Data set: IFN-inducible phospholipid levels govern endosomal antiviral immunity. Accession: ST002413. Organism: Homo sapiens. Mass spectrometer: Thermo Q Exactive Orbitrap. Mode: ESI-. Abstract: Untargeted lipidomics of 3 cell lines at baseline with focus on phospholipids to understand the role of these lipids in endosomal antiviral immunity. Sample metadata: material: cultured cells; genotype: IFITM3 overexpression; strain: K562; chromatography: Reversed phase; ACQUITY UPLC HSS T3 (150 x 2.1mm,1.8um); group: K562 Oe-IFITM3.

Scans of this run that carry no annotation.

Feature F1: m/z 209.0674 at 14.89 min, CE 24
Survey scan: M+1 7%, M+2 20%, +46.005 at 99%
59.0125	228
59.9055	147
61.9870	335
76.9687	350
89.9242	199
91.9196	156
119.9615	412
127.0003	427
133.9415	162
164.8958	189
191.0561	371
207.0123	419
209.0659	999

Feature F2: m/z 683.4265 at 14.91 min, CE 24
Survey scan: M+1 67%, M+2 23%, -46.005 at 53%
73.9485	122
74.9899	131
92.0746	188
187.0316	146
505.3225	999
506.3245	240
543.8518	183

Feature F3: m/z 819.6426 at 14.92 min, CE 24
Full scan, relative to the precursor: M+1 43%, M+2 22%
57.9741	208
108.0342	150
133.8869	141
181.1783	135
183.9522	142
255.2329	261
281.2498	427
627.5213	999
628.5203	406
725.6315	179
759.6195	215
760.6287	340

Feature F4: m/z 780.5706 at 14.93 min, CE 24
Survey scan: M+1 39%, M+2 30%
61.9871	999
80.0834	97
92.0730	250
92.0788	109
108.8721	102
420.0292	118
427.0169	128

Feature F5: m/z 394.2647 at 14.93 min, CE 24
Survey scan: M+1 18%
59.0125	736
61.9870	436
108.9167	76
146.9654	100
311.1700	999
312.1724	100
325.1853	612
326.1885	259

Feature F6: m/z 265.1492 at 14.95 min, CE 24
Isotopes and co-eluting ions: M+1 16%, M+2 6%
61.9869	268
92.0749	205
96.9593	128
97.9068	96
99.1309	92
102.9553	84
112.9847	195
127.0519	91
136.0727	94
155.8870	92
265.1488	999

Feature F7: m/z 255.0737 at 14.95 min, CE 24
59.0122	174
61.9866	215
92.0742	205
253.2183	999

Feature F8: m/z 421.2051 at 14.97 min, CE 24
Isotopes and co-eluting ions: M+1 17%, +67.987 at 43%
53.9026	131
56.9431	139
56.9462	126
61.9869	541
89.0228	149
92.0722	257
92.0773	284
339.2004	999
345.8945	193

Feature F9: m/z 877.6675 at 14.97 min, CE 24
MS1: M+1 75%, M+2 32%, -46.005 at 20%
92.0769	978
114.6771	804
127.7666	777
514.4420	779
741.5960	999

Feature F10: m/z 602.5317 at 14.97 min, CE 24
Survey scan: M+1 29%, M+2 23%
61.9872	779
62.9931	618
75.0762	560
92.0745	895
126.0877	580
129.0056	615
146.9660	999
572.6401	747

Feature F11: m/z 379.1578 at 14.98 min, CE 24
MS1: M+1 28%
61.9870	98
94.9188	56
126.1330	56
146.9653	109
152.9774	62
267.8724	58
297.1542	218
311.1691	999
312.1738	201

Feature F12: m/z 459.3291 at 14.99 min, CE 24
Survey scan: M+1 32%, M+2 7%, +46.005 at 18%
51.0352	18
51.0374	51
61.9869	43
67.0010	18
87.1191	21
94.0766	19
97.0658	18
297.1521	24
374.9009	24
393.4689	21
412.0190	24
459.3280	999

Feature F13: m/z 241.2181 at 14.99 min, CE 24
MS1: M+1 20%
59.0124	214
61.9870	344
92.0740	161
239.2027	102
241.2174	999

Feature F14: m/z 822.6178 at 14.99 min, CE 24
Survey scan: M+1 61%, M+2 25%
61.9871	999
92.0727	38
121.1073	42
142.0116	41
428.8043	52
540.1218	48
546.5590	42

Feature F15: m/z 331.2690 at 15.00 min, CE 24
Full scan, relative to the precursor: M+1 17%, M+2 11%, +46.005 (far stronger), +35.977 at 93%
61.9869	225
112.9843	623
160.0408	229
234.2078	192
331.2692	999

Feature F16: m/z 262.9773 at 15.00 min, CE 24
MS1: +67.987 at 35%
83.0235	184
102.9682	153
105.0793	145
112.9846	999
127.0003	339
144.1774	156

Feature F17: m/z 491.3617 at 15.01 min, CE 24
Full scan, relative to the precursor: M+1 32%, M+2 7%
61.9868	525
66.0831	428
92.0751	665
146.9651	495
325.1869	999
372.1318	559
403.8959	557
446.2831	476

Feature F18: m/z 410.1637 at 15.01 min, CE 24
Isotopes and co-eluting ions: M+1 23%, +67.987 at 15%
52.9766	62
61.9870	179
77.9369	53
83.9325	69
92.0737	89
92.9555	57
200.0139	70
251.9889	75
325.1851	999
326.1892	233
342.2054	71

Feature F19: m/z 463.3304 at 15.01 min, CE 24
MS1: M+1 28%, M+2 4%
59.0125	999
61.9870	326
66.9737	61
92.0756	130
146.9658	107
269.9187	70
300.2745	70
311.1701	152
334.6733	91

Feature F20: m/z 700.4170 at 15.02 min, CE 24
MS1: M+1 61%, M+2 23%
61.9871	999
78.8778	79
126.1265	82
130.0471	98
281.2488	332
480.4646	116
529.9767	106

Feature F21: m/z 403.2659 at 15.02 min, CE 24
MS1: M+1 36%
61.9871	347
85.8895	127
218.2129	158
269.0343	247
270.0350	124
338.7046	147
355.0771	128
403.2646	999

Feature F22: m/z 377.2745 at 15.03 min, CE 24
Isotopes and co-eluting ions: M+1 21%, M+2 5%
61.9869	999
90.0629	345
92.0739	684
129.9746	717
185.0922	424
188.0963	428
311.1712	457

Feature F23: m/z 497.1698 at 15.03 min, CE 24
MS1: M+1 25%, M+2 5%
54.0378	114
59.9359	102
61.9871	259
82.9740	113
92.0750	226
92.8768	132
146.9657	140
171.9841	170
270.8535	132
497.1712	999

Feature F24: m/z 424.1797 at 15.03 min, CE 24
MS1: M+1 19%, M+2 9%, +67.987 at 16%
61.9870	336
70.9168	78
92.0733	255
114.8468	109
332.2966	93
339.2005	999
340.2038	359
353.7224	116
379.0870	121

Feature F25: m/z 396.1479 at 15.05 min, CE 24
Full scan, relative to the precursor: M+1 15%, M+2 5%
61.9871	305
62.0885	52
103.1318	59
146.9654	129
178.2114	64
311.1695	999
312.1721	201
339.2012	171
396.1455	101

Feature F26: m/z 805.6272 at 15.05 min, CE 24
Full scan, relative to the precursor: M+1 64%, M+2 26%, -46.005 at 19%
61.9869	220
179.0983	147
255.2339	434
281.2497	525
609.7626	200
627.5215	999
628.5248	628
759.6189	487
760.6263	330

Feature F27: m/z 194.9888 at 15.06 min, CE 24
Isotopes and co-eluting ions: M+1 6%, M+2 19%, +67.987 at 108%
57.9742	305
59.0124	85
61.9871	999
67.0252	91
68.0962	91
91.9302	129
112.9845	267
127.0005	280
128.0347	244
130.9915	374
176.8961	107
179.9753	105
181.0011	215

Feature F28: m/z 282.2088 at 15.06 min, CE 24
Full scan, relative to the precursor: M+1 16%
50.9321	174
61.9870	410
92.0744	253
97.0156	338
239.2018	303
282.2079	999

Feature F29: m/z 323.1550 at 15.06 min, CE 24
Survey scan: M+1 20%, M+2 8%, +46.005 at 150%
61.9871	790
119.9458	539
130.9594	484
255.2333	999
276.8414	544

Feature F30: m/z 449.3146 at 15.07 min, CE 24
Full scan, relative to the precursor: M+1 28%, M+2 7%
61.9870	999
70.8940	399
135.0927	354
146.9651	624
194.8010	417
232.9660	437
294.3381	466

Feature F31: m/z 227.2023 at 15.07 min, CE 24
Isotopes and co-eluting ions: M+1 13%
59.0124	190
61.9871	260
83.0237	61
130.1732	45
159.9505	40
174.8712	51
216.9608	44
225.1881	56
227.2016	999

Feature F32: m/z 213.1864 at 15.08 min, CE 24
59.0125	216
61.9871	753
65.9856	82
72.9687	74
94.9136	88
124.9576	147
131.1011	83
160.0698	92
168.9889	251
180.0335	273
197.9918	159
213.1861	999

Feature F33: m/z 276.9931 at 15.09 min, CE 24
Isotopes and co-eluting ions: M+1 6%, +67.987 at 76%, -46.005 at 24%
59.0124	302
61.9870	284
112.9846	744
127.0002	999

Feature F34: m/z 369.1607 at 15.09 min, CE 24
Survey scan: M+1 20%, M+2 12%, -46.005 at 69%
61.9869	674
80.8834	177
82.0033	213
92.0712	196
92.0760	362
165.0891	235
311.1699	999
312.1682	310

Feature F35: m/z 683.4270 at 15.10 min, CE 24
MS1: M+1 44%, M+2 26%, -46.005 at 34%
73.0069	220
192.7720	222
402.8091	250
505.3243	999
637.4182	455

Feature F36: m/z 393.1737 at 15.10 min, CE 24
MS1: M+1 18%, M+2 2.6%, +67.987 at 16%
59.0125	999
61.9870	107
178.0907	19
197.9029	19
311.1695	242
325.1847	325
326.1891	67
331.2652	20

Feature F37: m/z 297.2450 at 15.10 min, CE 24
61.9870	359
62.9445	141
112.9844	146
115.9187	139
178.9550	174
183.0123	286
297.2442	999

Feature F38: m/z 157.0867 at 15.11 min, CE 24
57.9743	30
59.0124	78
61.9869	30
89.0233	98
96.9816	18
98.9378	76
100.9326	307
113.0961	26
113.9253	247
115.9197	999
116.9273	38
157.0866	101

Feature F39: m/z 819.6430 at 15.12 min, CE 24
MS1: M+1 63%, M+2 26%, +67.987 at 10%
61.9868	174
92.0737	201
112.0184	148
191.9640	140
255.2338	204
281.2498	498
346.7760	151
460.1395	135
627.5236	999
628.5267	492
759.6129	373
760.6217	311

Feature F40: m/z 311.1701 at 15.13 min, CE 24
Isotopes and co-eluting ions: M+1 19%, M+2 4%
183.0128	14
311.1697	999

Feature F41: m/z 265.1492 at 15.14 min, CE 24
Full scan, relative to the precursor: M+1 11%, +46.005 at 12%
61.9870	212
92.0759	149
96.9588	125
112.9844	279
134.9093	92
145.9554	109
218.2490	97
265.1483	999

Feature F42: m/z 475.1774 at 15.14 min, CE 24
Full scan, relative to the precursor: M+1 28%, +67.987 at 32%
51.0812	240
61.9869	613
117.0669	221
311.1701	701
325.1859	999
339.2006	295
413.7004	277

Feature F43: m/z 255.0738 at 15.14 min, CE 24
61.9868	348
143.9633	281
253.2176	999

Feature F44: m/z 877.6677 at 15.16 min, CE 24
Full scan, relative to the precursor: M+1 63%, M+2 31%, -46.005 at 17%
61.9870	849
92.0741	999
158.9760	697
533.7150	630
550.0162	628
551.7932	567
699.5690	887

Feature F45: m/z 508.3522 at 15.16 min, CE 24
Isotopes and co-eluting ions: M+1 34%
59.0125	999
61.9870	929
67.0012	92
69.9567	101
84.0345	113
92.0744	344
358.3249	129

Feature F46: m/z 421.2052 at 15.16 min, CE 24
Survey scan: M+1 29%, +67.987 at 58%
59.0122	118
61.9870	226
77.0538	109
81.0668	127
89.0233	144
172.9011	134
197.2244	135
229.0110	131
339.2011	999
340.2061	170

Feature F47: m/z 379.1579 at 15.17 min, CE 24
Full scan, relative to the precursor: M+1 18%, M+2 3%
61.9871	78
72.0956	51
110.1040	58
246.0260	55
283.2656	87
297.1542	242
311.1700	999
312.1738	239

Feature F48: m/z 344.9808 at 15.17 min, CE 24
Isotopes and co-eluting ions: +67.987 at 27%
59.9421	142
59.9603	133
61.9870	246
85.0671	188
112.9845	999
112.9912	164
127.0002	810
280.2412	194
315.8916	209

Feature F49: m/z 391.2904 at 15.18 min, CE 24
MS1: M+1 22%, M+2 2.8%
59.0125	999
60.0158	11
331.2678	23

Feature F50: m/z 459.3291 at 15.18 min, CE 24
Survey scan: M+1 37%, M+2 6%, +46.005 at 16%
51.0374	43
61.9871	21
92.0743	27
184.1722	21
422.0189	23
459.3284	999

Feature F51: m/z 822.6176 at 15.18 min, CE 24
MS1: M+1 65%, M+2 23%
61.9871	999
67.0566	62
82.9265	73
152.0354	68

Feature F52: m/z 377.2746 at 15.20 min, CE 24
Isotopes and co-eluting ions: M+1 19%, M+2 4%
61.9870	877
92.0738	999
142.1049	606
158.9749	706

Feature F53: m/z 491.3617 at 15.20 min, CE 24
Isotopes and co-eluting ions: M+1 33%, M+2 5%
61.9870	716
66.0063	523
80.0154	598
97.0660	542
186.9322	635
339.1972	999
381.1586	654

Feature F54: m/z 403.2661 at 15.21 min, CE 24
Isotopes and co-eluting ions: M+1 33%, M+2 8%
61.9868	203
72.9940	105
109.9780	113
250.8796	124
269.0352	235
325.8034	121
361.0631	142
403.2657	999

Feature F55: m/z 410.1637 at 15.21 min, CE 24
61.9867	230
64.9580	198
155.8431	217
181.0322	231
181.9903	234
325.1845	999
366.2724	273

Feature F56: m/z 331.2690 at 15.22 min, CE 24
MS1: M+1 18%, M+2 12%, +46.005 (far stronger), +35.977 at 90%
70.0156	133
100.0138	157
112.9844	807
127.0003	199
183.1487	145
248.1803	161
331.2676	999

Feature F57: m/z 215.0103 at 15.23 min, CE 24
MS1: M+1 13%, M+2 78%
59.0125	245
61.9871	803
91.9314	106
124.9583	149
146.9649	177
154.9467	187
213.1500	192
213.1857	878
215.0100	999

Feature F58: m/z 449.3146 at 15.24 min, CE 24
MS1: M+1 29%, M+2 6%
61.9870	393
92.0751	999
151.0642	325
388.8989	311
415.0722	355

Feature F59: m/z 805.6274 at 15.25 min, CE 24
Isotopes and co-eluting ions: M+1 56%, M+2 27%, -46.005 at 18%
61.9180	76
61.9871	96
128.1707	94
135.9168	75
219.0485	93
255.2324	198
281.2498	303
282.2516	115
284.3419	89
457.0159	95
533.6296	114
627.5240	999
628.5257	337
759.6198	215
760.6194	190

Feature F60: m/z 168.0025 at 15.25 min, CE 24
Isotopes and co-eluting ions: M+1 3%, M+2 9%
59.0124	323
61.9870	848
83.0239	999
105.0086	83
125.0962	108
144.9438	80

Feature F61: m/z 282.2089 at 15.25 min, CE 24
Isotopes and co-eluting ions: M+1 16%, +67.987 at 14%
61.9866	293
97.0155	468
135.9450	269
184.9369	258
264.1979	608
282.2086	999

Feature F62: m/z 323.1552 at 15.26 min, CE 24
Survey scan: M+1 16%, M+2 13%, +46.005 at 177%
61.9870	289
102.9552	136
115.9196	167
168.0631	154
191.0563	264
193.2404	167
255.2339	431
323.1559	999

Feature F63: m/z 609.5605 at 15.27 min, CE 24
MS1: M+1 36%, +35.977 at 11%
53.5580	638
58.0494	640
59.4343	787
60.8209	681
63.6080	652
72.9043	657
79.2497	749
80.2755	738
83.2894	750
84.3455	760
95.7887	874
97.6352	822
335.5371	819
506.4685	999
